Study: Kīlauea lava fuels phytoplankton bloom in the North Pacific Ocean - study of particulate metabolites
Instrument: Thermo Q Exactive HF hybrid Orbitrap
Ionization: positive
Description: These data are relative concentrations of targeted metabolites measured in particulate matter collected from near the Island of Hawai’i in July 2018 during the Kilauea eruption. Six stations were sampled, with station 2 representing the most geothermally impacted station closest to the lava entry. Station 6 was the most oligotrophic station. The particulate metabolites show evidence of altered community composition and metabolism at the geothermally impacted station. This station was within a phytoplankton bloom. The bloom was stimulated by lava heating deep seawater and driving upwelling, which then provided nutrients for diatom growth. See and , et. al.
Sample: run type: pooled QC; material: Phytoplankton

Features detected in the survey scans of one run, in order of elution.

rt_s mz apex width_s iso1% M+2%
417 110.081 3.4e4 5 - -
417 163.075 1.1e5 5 - -
418 101.980 1.4e5 5 - -
418 122.476 5.7e4 5 - -
418 138.932 5.1e4 16 - -
418 109.960 3.9e4 11 - -
418 135.117 3.3e4 10 - -
418 157.086 3.2e4 21 - -
418 338.091 4.3e4 31 - -
418 132.035 3.8e4 35 - -
418 228.232 3.2e4 46 - -
419 227.128 8.7e4 3 - -
419 112.038 3.4e4 7 - -
419 396.802 1.4e5 3 42 -
419 392.288 3.0e4 16 - -
420 110.522 5.9e5 6 - -
420 373.128 4.3e4 16 - -
420 418.280 3.9e4 6 - -
421 513.325 1.2e5 3 - -
422 514.323 3.5e5 3 23 -
422 101.985 1.0e5 103 - -
422 223.013 3.7e4 32 - -
422 113.518 3.5e4 7 - -
422 311.905 3.2e4 17 - -
422 192.138 1.1e5 5 - -
422 246.170 6.6e4 3 - -
422 143.048 5.8e4 101 - -
423 110.522 5.9e5 5 - -
423 119.086 3.5e4 11 - -
423 192.976 3.2e4 59 - -
423 104.037 3.2e4 9 - -
423 120.024 1.2e5 11 - -
423 198.185 3.2e4 38 - -
424 106.065 3.4e4 14 - -
424 163.075 1.1e5 4 - -
424 239.128 9.5e4 4 - -
424 90.009 3.6e4 6 - -
425 125.038 2.9e5 36 - -
425 261.110 1.1e5 4 - -
425 224.988 3.9e4 33 - -
425 396.802 3.5e4 2 - -
425 246.243 1.0e5 7 - -
426 219.143 7.3e4 3 - -
427 109.023 5.3e5 170 - -
427 456.275 3.7e5 3 29 -
427 186.027 3.6e4 79 - -
427 297.206 3.5e4 3 - -
427 146.519 3.4e4 6 - -
427 180.544 3.2e4 21 - -
428 99.014 5.4e4 45 - -
428 195.138 3.7e4 13 - -
428 558.349 2.8e5 3 - -
429 110.522 5.8e5 4 - -
429 148.106 1.2e5 4 - -
429 223.138 8.7e4 4 - -
430 102.301 3.7e4 14 - -
430 525.880 3.4e4 6 - -
431 110.522 6.1e5 2 - -
431 166.899 3.4e4 4 - -
431 102.088 1.0e5 5 - -
431 315.158 4.8e4 3 - -
431 214.254 4.3e4 10 - -
432 213.018 3.5e4 46 - -
432 637.308 8.7e4 3 - -
432 169.009 8.1e4 385 - -
433 413.288 8.4e4 2 - -
434 143.997 2.5e5 69 - -
434 602.375 1.7e5 3 40 -
434 453.344 1.3e5 2 35 -
434 253.143 5.2e4 3 - -
434 172.038 4.5e4 132 - -
434 120.024 1.2e5 8 - -
434 181.122 6.1e4 5 - -
435 212.165 6.1e5 3 14 -
435 230.175 4.6e5 3 11 -
435 100.076 4.5e5 12 - -
435 158.154 1.7e5 26 - -
435 217.143 1.2e5 3 - -
435 337.143 8.1e4 3 - -
435 184.170 6.4e4 2 - -
435 252.157 5.6e4 3 - -
435 166.159 5.0e4 2 - -
435 199.133 4.9e4 4 - -
435 275.233 4.6e4 2 - -
435 135.117 4.1e4 6 - -
435 169.075 3.9e4 3 - -
435 102.089 1.1e5 3 - -
435 209.060 5.0e4 2 - -
435 189.589 4.8e4 2 - -
435 122.620 4.4e4 3 - -
436 125.045 4.0e4 19 - -
436 110.009 3.9e4 5 - -
436 174.957 3.5e4 39 - -
436 469.831 3.1e4 4 - -
436 193.063 3.9e4 16 - -
436 231.971 3.4e4 8 - -
437 110.522 6.2e5 7 - -
437 124.041 2.3e5 15 - -
437 287.141 5.7e4 3 - -
437 304.167 3.1e4 3 - -
438 102.088 1.2e5 2 - -
438 453.344 5.0e4 3 - -
438 214.252 4.2e4 3 - -
438 135.102 3.3e4 5 - -
438 123.551 7.4e4 34 - -
438 115.557 4.4e4 6 - -
439 646.401 1.1e5 2 - -
439 146.519 3.4e4 9 - -
439 141.022 3.1e4 6 - -
439 126.005 9.1e4 195 - -
439 101.768 3.7e4 14 - -
440 125.038 3.0e5 138 - -
441 110.522 6.3e5 6 - -
441 342.264 1.7e5 3 22 -
442 137.060 3.3e4 9 - -
442 95.044 4.1e5 60 - -
443 191.107 5.5e4 3 - -
443 356.279 4.5e4 2 - -
443 223.064 4.4e4 4 - -
443 315.264 3.9e4 3 - -
443 122.620 3.2e4 6 - -
443 225.987 3.0e4 4 - -
444 690.427 5.9e4 2 - -
444 260.936 4.1e4 65 - -
444 552.293 4.1e4 3 - -
444 101.980 1.5e5 3 - -
444 183.102 3.2e4 24 - -
445 216.196 2.1e5 3 - -
445 276.933 4.7e4 96 - -
445 221.077 3.3e4 16 - -
445 192.022 3.1e4 13 - -
445 466.229 7.9e4 3 - -
445 449.202 3.1e4 3 - -
446 167.548 1.7e5 12 - -
446 199.181 1.4e5 22 - -
446 102.092 1.2e5 26 - -
446 262.050 1.1e5 10 - -
446 198.185 8.7e4 5 - -
446 209.573 8.0e4 7 - -
446 95.546 4.9e4 29 - -
446 140.143 4.1e4 16 - -
446 312.943 4.0e4 22 - -
446 112.076 3.6e4 61 - -
446 119.086 3.2e4 28 - -
446 131.035 3.2e4 6 - -
446 171.138 3.0e4 12 - -
446 100.076 6.9e5 20 7 -
446 95.050 5.7e5 5 7 -
446 180.073 4.6e5 15 21 -
446 319.054 3.1e5 24 14 -
446 339.069 2.7e5 15 15 -
446 370.066 1.8e5 26 18 37
446 260.113 1.4e5 30 - -
446 274.090 1.2e5 5 38 -
446 216.094 1.2e5 21 - -
446 380.095 9.9e4 11 - -
446 172.153 8.2e4 10 - -
446 159.030 7.6e4 23 - -
446 160.023 7.4e4 14 - -
446 167.143 7.2e4 3 - -
446 176.554 7.0e4 3 - -
446 185.154 6.7e4 3 - -
446 228.232 6.6e4 11 - -
446 187.126 6.5e4 8 - -
446 190.058 6.2e4 9 - -
446 123.550 5.6e4 3 - -
446 199.054 5.4e4 18 - -
446 185.115 5.3e4 21 - -
446 236.072 5.2e4 8 - -
446 329.040 4.3e4 19 - -
446 279.031 4.1e4 20 - -
446 180.544 4.1e4 24 - -
446 159.560 3.6e4 6 - -
446 142.996 3.6e4 34 - -
446 345.086 3.6e4 6 - -
446 135.102 3.5e4 6 - -
446 102.055 3.3e4 17 - -
446 158.096 3.1e4 21 - -
447 109.023 5.5e5 20 - -
447 189.060 1.6e5 13 - -
447 209.077 1.6e5 27 - -
447 213.924 1.1e5 9 - -
447 165.071 7.9e4 14 - -
447 142.004 6.3e4 12 - -
447 277.098 3.7e4 6 - -
447 270.964 3.7e4 41 - -
447 300.106 3.6e4 34 - -
447 115.095 3.4e4 107 - -
447 392.288 3.1e4 21 - -
447 110.522 6.6e5 4 - -
447 102.088 1.5e5 3 - -
447 214.253 1.2e5 6 - -
447 122.618 6.2e4 11 - -
447 145.073 6.2e4 11 - -
447 139.103 5.6e4 11 - -
447 110.081 5.4e4 9 - -
447 167.126 5.1e4 12 - -
447 182.027 4.0e4 11 - -
447 90.009 3.5e4 13 - -
447 155.091 3.3e4 10 - -
